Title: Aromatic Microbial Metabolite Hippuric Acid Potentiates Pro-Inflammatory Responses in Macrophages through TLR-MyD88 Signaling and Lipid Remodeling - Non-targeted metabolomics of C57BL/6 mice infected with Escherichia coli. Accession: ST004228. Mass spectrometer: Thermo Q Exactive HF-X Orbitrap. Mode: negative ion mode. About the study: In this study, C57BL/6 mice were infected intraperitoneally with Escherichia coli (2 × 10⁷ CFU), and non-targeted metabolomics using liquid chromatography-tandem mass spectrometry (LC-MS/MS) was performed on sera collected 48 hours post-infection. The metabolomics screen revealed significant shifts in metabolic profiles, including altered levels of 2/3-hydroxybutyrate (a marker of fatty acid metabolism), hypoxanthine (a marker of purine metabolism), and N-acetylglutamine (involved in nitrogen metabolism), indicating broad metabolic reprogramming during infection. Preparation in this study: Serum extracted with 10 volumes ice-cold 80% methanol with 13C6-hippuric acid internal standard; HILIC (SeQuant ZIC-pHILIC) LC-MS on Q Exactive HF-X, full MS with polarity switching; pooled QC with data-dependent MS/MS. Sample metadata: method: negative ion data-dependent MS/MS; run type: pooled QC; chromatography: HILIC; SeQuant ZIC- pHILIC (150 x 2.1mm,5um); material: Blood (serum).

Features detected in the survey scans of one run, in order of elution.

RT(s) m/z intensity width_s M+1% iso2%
436 134.8947 2.0e8 8 0 -
436 98.9668 3.2e7 7 - -
436 167.0229 6.7e6 3 - -
437 88.0404 1.5e7 4 3 -
437 132.9003 1.0e7 15 - -
438 134.8947 2.0e8 4 0 36
438 116.0717 2.3e7 6 5 -
438 94.9806 1.5e7 9 - -
439 131.0463 1.5e7 7 4 -
439 167.0229 1.0e7 5 4 36
440 88.0404 1.6e7 4 3 -
442 136.8918 6.7e7 3 - -
442 134.8947 2.0e8 15 - -
442 96.9698 1.1e8 7 1 35
442 137.8917 7.4e6 5 - -
444 132.9003 8.9e6 9 - -
445 96.9698 1.0e8 3 1 40
446 137.8917 7.9e6 7 - -
447 96.9698 1.0e8 3 - -
447 94.9806 1.4e7 3 - -
448 135.0298 2.5e7 3 7 1
449 134.8948 1.7e8 4 - -
449 96.9698 9.9e7 3 - -
450 135.0298 4.3e7 4 4 1
450 226.9966 7.7e6 30 6 -
451 135.8947 2.2e7 5 5 -
454 94.9806 1.9e7 4 - -
455 167.0211 4.2e7 4 - -
455 116.9286 1.9e7 7 - -
456 94.9807 2.0e7 3 - -
459 94.9807 2.1e7 3 - -
460 167.0211 1.4e8 5 6 1
461 335.0498 2.2e7 11 11 -
462 136.8917 1.5e7 6 - -
467 94.9806 2.2e7 12 - -
467 136.8917 1.5e7 4 - -
469 134.8946 3.9e7 6 - -
469 94.9806 2.0e7 4 - -
469 91.0221 6.7e6 15 - -
472 116.9285 1.8e7 11 - -
473 180.0666 2.5e7 10 9 1
473 157.0366 1.2e7 4 - -
474 116.9285 2.1e7 7 - -
476 94.9807 2.0e7 4 - -
476 157.0367 1.8e7 6 - -
479 94.9806 2.1e7 4 - -
480 195.0511 2.8e7 11 6 1
480 94.9807 2.1e7 4 - -
484 116.9285 2.3e7 9 - -
484 94.9806 2.0e7 5 - -
486 194.9060 1.9e7 21 - -
487 94.9806 2.0e7 4 - -
487 116.9286 2.3e7 9 - -
488 94.9807 2.0e7 7 - -
494 94.9806 1.9e7 16 - -
494 166.0543 7.4e6 10 - -
501 215.0329 7.0e6 4 - -
503 113.0244 1.5e7 5 - -
504 116.9285 3.1e7 4 - -
505 124.0073 1.3e7 3 - -
506 116.9285 3.1e7 6 - -
506 179.0561 1.8e7 6 - -
507 367.1055 2.9e7 14 13 -
507 278.9814 1.3e7 39 5 3
507 366.1091 6.8e6 13 - -
508 124.0073 1.5e8 3 - -
508 71.0139 1.1e7 5 - -
508 89.0244 1.0e7 11 - -
509 94.9806 1.9e7 7 - -
510 242.0519 1.7e7 26 7 -
510 126.0031 1.0e7 4 2 -
512 116.9285 2.5e7 5 - -
512 71.0138 1.1e7 3 - -
516 94.9806 2.0e7 7 - -
516 118.0509 9.6e6 10 4 -
516 101.0244 6.7e6 11 - -
516 124.0073 4.9e8 7 2 5
516 79.9574 1.1e7 12 - -
517 249.0221 1.5e7 8 4 9
517 71.0138 1.2e7 7 - -
518 124.0072 4.8e8 6 2 5
518 304.0709 2.3e7 15 8 2
520 94.9806 1.8e7 6 - -
522 94.9806 2.0e7 6 - -
522 71.0138 1.4e7 11 3 -
524 124.0073 2.9e8 6 2 4
524 113.0245 2.3e7 4 5 -
524 116.9285 2.2e7 7 - -
524 101.0244 8.6e6 9 - -
525 88.0404 2.3e7 3 - -
525 113.0244 2.3e7 4 5 1
526 179.0561 2.6e7 24 6 -
526 89.0244 1.2e7 16 - -
526 359.1198 9.5e6 14 11 -
526 195.0510 8.6e6 10 6 2
526 161.0455 7.9e6 10 6 -
528 88.0403 3.7e7 3 4 -
528 130.0621 2.0e7 6 - -
528 113.0244 2.0e7 7 - -
529 88.0403 4.2e7 3 4 -
